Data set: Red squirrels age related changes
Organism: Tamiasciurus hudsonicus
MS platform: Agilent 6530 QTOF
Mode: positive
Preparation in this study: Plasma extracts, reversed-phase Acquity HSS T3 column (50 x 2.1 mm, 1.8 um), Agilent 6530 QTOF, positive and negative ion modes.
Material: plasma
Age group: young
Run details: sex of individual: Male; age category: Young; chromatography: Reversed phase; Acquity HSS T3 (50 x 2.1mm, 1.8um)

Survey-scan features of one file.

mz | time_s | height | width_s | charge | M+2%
288.202 | 1023 | 7.2e3 | 2 | 1 | -
359.219 | 1024 | 3.4e3 | 7 | - | -
337.237 | 1025 | 1.1e4 | 5 | 1 | -
373.274 | 1025 | 3.5e3 | 4 | 1 | -
290.232 | 1025 | 3.6e3 | 8 | - | -
315.146 | 1025 | 3.5e3 | 4 | - | -
563.266 | 1026 | 8.1e3 | 4 | 1 | 42
283.132 | 1026 | 5.2e3 | 6 | - | -
213.153 | 1026 | 4.1e3 | 6 | - | -
153.127 | 1026 | 3.5e3 | 5 | - | -
133.060 | 1026 | 3.5e3 | 5 | - | -
386.234 | 1026 | 3.5e3 | 4 | 2 | -
262.202 | 1026 | 1.4e4 | 6 | 1 | -
163.084 | 1026 | 1.2e4 | 6 | 2 | -
345.102 | 1026 | 1.1e4 | 5 | 1 | 30
209.154 | 1026 | 8.7e3 | 5 | 1 | -
142.567 | 1026 | 4.6e3 | 6 | - | -
177.128 | 1026 | 4.5e3 | 5 | - | -
437.216 | 1026 | 4.0e3 | 6 | 1 | -
331.176 | 1026 | 3.9e3 | 5 | - | -
195.140 | 1026 | 3.7e3 | 6 | - | -
344.094 | 1027 | 6.2e3 | 5 | - | -
135.117 | 1027 | 3.7e3 | 6 | - | -
265.159 | 1027 | 3.4e3 | 3 | - | -
270.213 | 1027 | 6.7e3 | 4 | - | -
289.140 | 1027 | 4.7e3 | 5 | - | -
469.248 | 1027 | 4.3e3 | 6 | 1 | -
461.253 | 1027 | 3.6e3 | 7 | 1 | -
235.133 | 1028 | 6.3e3 | 7 | - | -
167.141 | 1028 | 4.4e3 | 5 | 1 | -
185.153 | 1029 | 5.8e3 | 6 | 1 | -
167.143 | 1029 | 4.2e3 | 6 | 1 | -
502.245 | 1029 | 4.0e3 | 6 | 1 | -
225.148 | 1029 | 3.5e3 | 5 | - | -
266.109 | 1029 | 3.6e3 | 4 | - | -
233.152 | 1030 | 6.6e3 | 5 | - | -
552.339 | 1030 | 4.9e3 | 7 | 1 | 14
110.009 | 1030 | 4.4e3 | 282 | - | -
223.167 | 1030 | 6.4e3 | 4 | - | -
201.184 | 1030 | 3.6e3 | 4 | 1 | -
347.221 | 1031 | 8.6e3 | 3 | - | -
257.172 | 1031 | 3.4e3 | 6 | - | -
369.205 | 1031 | 5.3e3 | 5 | 1 | -
274.275 | 1032 | 1.5e4 | 5 | 1 | -
353.230 | 1033 | 8.5e3 | 7 | 1 | -
239.163 | 1034 | 5.5e3 | 12 | 1 | -
357.139 | 1034 | 9.6e3 | 5 | 1 | 29
649.388 | 1034 | 5.9e3 | 4 | 1 | 22
199.169 | 1034 | 3.8e3 | 5 | - | -
341.166 | 1035 | 2.1e4 | 5 | 1 | -
643.372 | 1035 | 6.8e3 | 4 | 1 | 15
356.131 | 1035 | 6.8e3 | 5 | - | -
347.187 | 1035 | 5.8e3 | 2 | - | -
355.240 | 1035 | 5.1e3 | 7 | 1 | -
230.175 | 1035 | 1.1e4 | 5 | - | -
252.158 | 1036 | 7.5e3 | 5 | - | -
443.237 | 1036 | 5.1e3 | 5 | 1 | -
367.200 | 1036 | 3.3e3 | 5 | - | -
259.173 | 1036 | 6.5e3 | 5 | - | -
309.172 | 1037 | 2.0e4 | 4 | 1 | -
207.137 | 1037 | 4.1e3 | 7 | 1 | -
343.175 | 1038 | 1.2e4 | 6 | 1 | -
279.159 | 1038 | 7.3e3 | 6 | - | -
272.259 | 1039 | 3.2e3 | 6 | - | -
351.215 | 1039 | 4.0e3 | 34 | - | -
318.300 | 1040 | 4.1e3 | 5 | - | -
371.186 | 1041 | 3.6e3 | 5 | - | -
538.247 | 1041 | 3.6e3 | 5 | - | -
237.148 | 1041 | 1.1e4 | 5 | 1 | -
349.203 | 1041 | 4.0e3 | 9 | - | -
179.143 | 1042 | 5.7e3 | 5 | - | -
197.154 | 1042 | 4.7e3 | 5 | - | -
307.189 | 1042 | 3.2e3 | 13 | - | -
143.960 | 1043 | 7.9e3 | 7 | - | -
263.162 | 1043 | 6.9e3 | 5 | 1 | -
213.149 | 1043 | 4.6e3 | 7 | - | -
235.154 | 1043 | 5.0e3 | 6 | - | -
158.998 | 1045 | 1.2e4 | 165 | - | -
383.174 | 1045 | 4.4e3 | 13 | 1 | -
322.183 | 1048 | 3.9e3 | 5 | - | -
283.174 | 1048 | 1.7e4 | 5 | - | -
668.305 | 1048 | 6.1e3 | 5 | 1 | 12
311.188 | 1049 | 2.0e4 | 4 | 1 | -
646.324 | 1049 | 1.4e4 | 5 | 1 | 11
230.248 | 1049 | 1.2e4 | 5 | 1 | -
201.183 | 1049 | 3.9e3 | 4 | - | -
291.152 | 1049 | 3.3e3 | 4 | 1 | -
223.167 | 1049 | 1.1e4 | 5 | - | -
134.565 | 1050 | 1.5e4 | 6 | - | -
268.124 | 1050 | 1.0e4 | 6 | - | -
228.636 | 1050 | 9.1e3 | 5 | - | -
315.119 | 1050 | 6.9e3 | 5 | - | -
284.095 | 1050 | 5.0e3 | 6 | - | -
454.317 | 1050 | 4.8e3 | 6 | - | -
430.203 | 1050 | 4.1e3 | 4 | - | -
208.123 | 1050 | 1.3e4 | 4 | 2 | -
211.130 | 1050 | 8.4e3 | 4 | 1 | -
155.079 | 1050 | 8.4e3 | 6 | 2 | -
415.237 | 1050 | 8.3e3 | 5 | 1 | -
315.115 | 1050 | 7.5e3 | 5 | 1 | -
